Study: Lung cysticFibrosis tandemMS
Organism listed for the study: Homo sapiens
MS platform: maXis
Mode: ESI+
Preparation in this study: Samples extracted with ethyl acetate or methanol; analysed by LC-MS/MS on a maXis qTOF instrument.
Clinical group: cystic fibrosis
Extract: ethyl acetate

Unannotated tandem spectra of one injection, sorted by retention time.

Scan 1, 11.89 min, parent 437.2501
- MAJOR (over 25%): 231.0970	328.7499	190.9015	300.9886	435.2147	303.0139	202.0861	240.9566	309.1642	435.7420	315.1148	321.1293	157.0825	317.2409	386.2444	435.2562	275.1200	406.2218	355.1371	264.0504	301.9759	421.2137

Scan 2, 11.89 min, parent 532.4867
- MAJOR (over 25%): 226.9517	530.3163	530.4063	242.1687	463.9634	529.8000	363.1829	419.2683	491.2607	530.2626	105.0012	442.4036	453.7908	362.9402	463.1838	114.9911	245.8856	364.1541	467.1485	469.3785	530.8171	530.8950	293.1733	275.1035	518.4998	450.2083	529.4833	465.2112

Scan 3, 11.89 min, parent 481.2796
- MAJOR (over 25%): 441.2966	478.7957	218.9283	276.1571	442.3055	261.1296	167.1131	396.1404	478.2714	294.9337	443.3246	411.3099	312.3099	479.2529	224.2053	276.9479	447.2920	462.4177	440.2679	270.1565	464.4178	474.3094	149.0190	478.3167	282.2805	411.2292	433.3656	479.4620

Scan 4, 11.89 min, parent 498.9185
- MAJOR (over 25%): 226.9509
- MODERATE (5 to 25%): 158.9655	497.2715	458.9440	362.9236	265.9612	497.2395	287.9408	330.2739	468.2887	180.1181	119.0846	258.1387	395.7010	273.1798	455.2584	496.7349	227.9561	259.0889	292.1319	431.8883	187.0590	365.2065	455.3942	496.2790	497.2050	363.9241	429.2834

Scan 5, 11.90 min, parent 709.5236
- MAJOR (over 25%): 641.5078
- MODERATE (5 to 25%): 667.2398	642.5063	706.4777	236.9862	707.4762	652.2145	532.4762	595.1570	329.7065	669.2397	645.5518	668.2389	639.4078	216.9224	123.0134	352.8874	373.9879	651.2039	137.0558	590.2866	635.2068	145.9434	285.0885	416.0847	208.9451	242.7294	663.6470

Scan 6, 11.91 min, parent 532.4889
- MAJOR (over 25%): 226.9522	529.3206	529.8258	530.3178	521.4036	530.8084	426.1527	158.9646	232.1297	312.3243	431.7440	496.5181	518.5139	259.0732	279.1874	435.0325	215.0455	407.1449	291.2487	345.7968	485.1905	527.3351	288.2416	275.0543	407.2051	530.4751	447.4228	515.4669

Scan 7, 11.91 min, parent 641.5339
- MAJOR (over 25%): 639.4053
- MODERATE (5 to 25%): 571.3182	265.9695	532.4630	437.1888	434.9454	553.2996	576.4037	375.2050	611.3922	165.0161	233.1054	275.0576	299.2030	201.8460	373.1269	122.0973	156.0782	283.2711
- MINOR (up to 5%): 469.3617	595.5092	140.0792	111.8891	233.0521	271.2435	513.2607	638.3787	158.9721

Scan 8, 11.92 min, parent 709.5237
- MAJOR (over 25%): 641.5101	667.2347	642.5153	669.2308
- MODERATE (5 to 25%): 668.2427	651.2064	670.2321	373.2529	653.2019	654.2040	338.2799	383.0842	433.1217	652.2175	216.9167	532.4706	642.6014	355.0099	226.9485	493.0972	386.0962	533.5345	639.4073	339.2833	479.0858	402.9288	670.2862	287.1483

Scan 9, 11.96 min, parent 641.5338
- MAJOR (over 25%): 639.4074
- MODERATE (5 to 25%): 639.3450	277.0372	615.5800	572.9425	206.1420	534.4810	624.4969	261.1263	331.1674	627.4038
- MINOR (up to 5%): 226.9495	348.6695	439.2189	431.9131	372.9672	173.1094	437.1841	283.2655	284.2628	610.3983	183.0994	574.4015	576.5864	599.3404	637.6258

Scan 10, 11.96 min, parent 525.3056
- MAJOR (over 25%): 243.1573	523.4340	523.6100	172.1135	197.0721	265.9709	151.0782	522.5961	421.0953	129.9874	340.8274	427.2742	188.1026	333.1835	137.1326	225.2282	477.3862	455.3130	522.3127	437.1093	131.9088	523.2297	324.1273	470.8796	521.7984	327.2078	391.9109	400.9700

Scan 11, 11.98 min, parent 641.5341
- MAJOR (over 25%): 639.4092
- MODERATE (5 to 25%): 607.8793	337.9284	401.9412	465.7391
- MINOR (up to 5%): 232.0961	282.2771	638.5455	265.9633	280.2619	305.2483	574.3290	638.6208	504.9359	638.3940	639.8935	142.0616	301.9897	317.1451	637.3746	171.0659	216.9223	471.3264	553.2943	489.8990	628.5205

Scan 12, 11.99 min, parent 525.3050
- MAJOR (over 25%): 522.5941	158.9619	151.0806	277.1598	522.3389	305.1649	489.9122	523.4471	226.9452	392.0645	454.2698	458.9418	289.1912	355.2450	377.7368	522.8442	143.0783	217.1040	455.2705	277.7165	523.2384	135.0809	495.2564	337.2777	350.9951	356.2589	382.3365	419.7654

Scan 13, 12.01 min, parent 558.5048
- MAJOR (over 25%): 226.9504	555.2993	217.1041	352.9511	316.1894	377.2229	427.2209	455.0421	362.9252	401.2570	216.9224	359.1677	422.8814	217.0857	394.2145	142.0688	470.1937	457.2728	529.3286	352.1106	362.7888	375.1894	420.8791	458.2859	515.3195	354.9010	193.1208	469.3054

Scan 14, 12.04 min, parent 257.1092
- MAJOR (over 25%): 218.9016	214.1213	215.0510	222.0743	174.0923	249.8445	168.9827	112.0973	133.0881	167.0896	216.1318	171.1048	255.1141	255.1895	131.0259	254.1077	207.0398	225.9901	239.1476	177.1558

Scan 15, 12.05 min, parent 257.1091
- MAJOR (over 25%): 126.8982	106.9569	246.0942	255.0410	167.0845	255.2000	157.0611	146.0850	129.9531	152.0601	217.0392	255.1188	226.1364	255.1568	133.0833	172.1158	239.1437	252.1419

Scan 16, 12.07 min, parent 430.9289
- MAJOR (over 25%): 226.9512	158.9626	429.3204
- MODERATE (5 to 25%): 429.2702	227.9517	429.3703	165.0914	362.9241	415.2509	333.3146
- MINOR (up to 5%): 159.9746	152.0728	428.2449	429.1756	374.3231	303.2256	400.3333	179.1078	299.1273	153.9579	313.3271	165.0110	191.1107	193.1181

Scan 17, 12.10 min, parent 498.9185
- MAJOR (over 25%): 226.9523	362.9269
- MODERATE (5 to 25%): 497.2731	158.9638	294.9450	456.3163	497.2345	497.3696	329.0858	496.2499	123.0268	184.8901	496.2997	205.1038	247.1259	458.9485	373.1154	463.2742	271.0928	244.1233	249.0939	384.9556	189.0863	360.9308	383.2244	454.3551	129.9830	227.0414

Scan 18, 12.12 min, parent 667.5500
- MAJOR (over 25%): 430.9107	664.4277	158.9673	362.9201	664.8418	665.4404	602.4175	226.9522	534.2601	311.2995	475.4017	634.8957	634.5549	110.0698	265.9609	339.2169	665.9171	197.9780	151.1442	239.0963	648.1227	374.0840	340.2216	401.9399	499.8967	534.9409	596.4361	369.3852

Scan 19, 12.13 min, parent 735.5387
- MAJOR (over 25%): 667.5283	668.5319
- MODERATE (5 to 25%): 669.5322	226.9497	256.9637	383.2434	363.2737	733.4340	337.2740	261.1327	667.7896	166.1012	732.4724	686.8897	559.3945	430.9128	184.0753	691.6741	222.1396	671.5479	151.1491	257.9405	462.9482	494.5909	669.6005	731.4092	327.0746	399.2508

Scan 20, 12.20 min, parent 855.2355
- MAJOR (over 25%): 184.0729	429.1023	852.6780	374.0881	821.3052	373.1133	852.5511	114.0182	853.6812	447.1239	295.2209	818.2178	422.7956	445.1258	153.1492	431.1033	450.1072	848.9119	185.0753	273.7392	375.1085	566.9016	634.8812	265.9599	541.8055	852.8000	372.1144	189.1629

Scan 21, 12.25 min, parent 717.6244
- MAJOR (over 25%): 226.9538	370.3550	352.2262	161.1264	369.3525	715.6440	391.9267	155.1053	523.4962	715.4215	430.9337	715.5844	175.1466	447.9148	612.8583	254.0572	371.3593	466.3920	410.2293	548.4475	701.6724	714.6590	391.2259	477.3297	685.6078	220.2076	253.2049	571.1819

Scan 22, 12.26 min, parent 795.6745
- MAJOR (over 25%): 493.4228	601.5242	491.4072	441.2287	623.5046	175.1493	226.9522	628.3463	184.0791	727.4572	223.0807	177.1216	135.1133	335.2641	488.0999	275.0409	455.3222	680.5282	791.5640	139.0743	602.5205	730.7791	781.7014	153.0458	537.4890	300.0638	542.4216	793.5071

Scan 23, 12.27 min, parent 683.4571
- MAJOR (over 25%): 359.0258	681.5250	299.0618	246.0386	681.6350	429.0898	239.0919	412.9984	469.9220	651.1505	679.5531	147.0681	226.0471	268.9970	334.9326	613.6666	283.0500	664.4218	341.0093	357.0857	463.2525	679.4267	411.1366	672.4766	208.0345	325.0594	400.2972	613.4060

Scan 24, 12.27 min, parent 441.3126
- MAJOR (over 25%): 223.0629	424.6588	149.1356	167.0514	199.0629	310.1410	439.3626	400.3490	283.1236	439.2308	257.0947	226.9483	243.1171	439.2917	215.0891	215.1183	191.1106	400.9343	233.1644	426.2962	438.2412

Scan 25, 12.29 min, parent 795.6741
- MAJOR (over 25%): 493.4150	184.0729	515.4052	602.5334	727.4692	516.4044	623.5103	226.9542	492.4101	216.9223	513.4011	520.4496	195.0053	312.9888	365.1364	793.0053	124.9962	491.4240	589.5231	601.5098	793.6833	123.1149	469.9304	492.4594	575.4166	737.4520	774.7747	362.2394

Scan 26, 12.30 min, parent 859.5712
- MAJOR (over 25%): 226.9498	857.2181	362.9243	635.4525	775.6554	855.8000	857.6638	855.7213	785.8560	165.0926	552.3822	432.0495	508.9583	243.9397	325.2099	567.3181	617.5115	786.1907	855.4828	401.9426	513.3077	287.2660	627.5134	655.9819	611.6622	630.5721	795.6380	857.7743

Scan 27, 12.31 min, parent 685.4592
- MAJOR (over 25%): 683.4343
- MODERATE (5 to 25%): 683.5073	429.0882	682.4960	683.6172	278.0679	239.0931	188.0998	522.5483	324.9838	267.1531	465.1982	559.3098	683.1510	265.9676	579.6753	682.3505	393.7719	419.9936	613.3926	634.8705	652.1351
- MINOR (up to 5%): 576.9207	652.1707	659.2979	429.3615	507.8681	577.4895

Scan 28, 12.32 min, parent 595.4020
- MAJOR (over 25%): 525.2905	526.2992	430.9204	401.9322	593.4275	226.9556	554.9145	217.1069	592.3230	393.3733	197.0916	341.1873	284.1218	352.9059	511.2383	431.6525	591.4953	302.2593	543.2786	321.0543	322.9892	259.1144	533.9153	173.0805	221.1829	524.7700	593.3633	243.1293

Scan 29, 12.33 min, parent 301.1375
- MAJOR (over 25%): 299.1441	268.1230	231.0848	299.1115	279.0541	281.0583	232.9819	179.1048	299.2109	299.2508	133.0858	254.1300	283.1769	254.1586	281.2418	299.1982	299.1715

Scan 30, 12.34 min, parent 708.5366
- MAJOR (over 25%): 495.2662	663.4570	551.3294	664.4568	552.3347	641.5079	439.2064	608.3940
- MODERATE (5 to 25%): 496.2722	158.9612	184.0701	369.0188	430.9096	607.3917	642.5784	705.4042	349.8672	440.9647	459.2792	608.4346	706.4538	296.9499	644.9318	372.9503	433.9232	640.3927	645.5837	247.3074
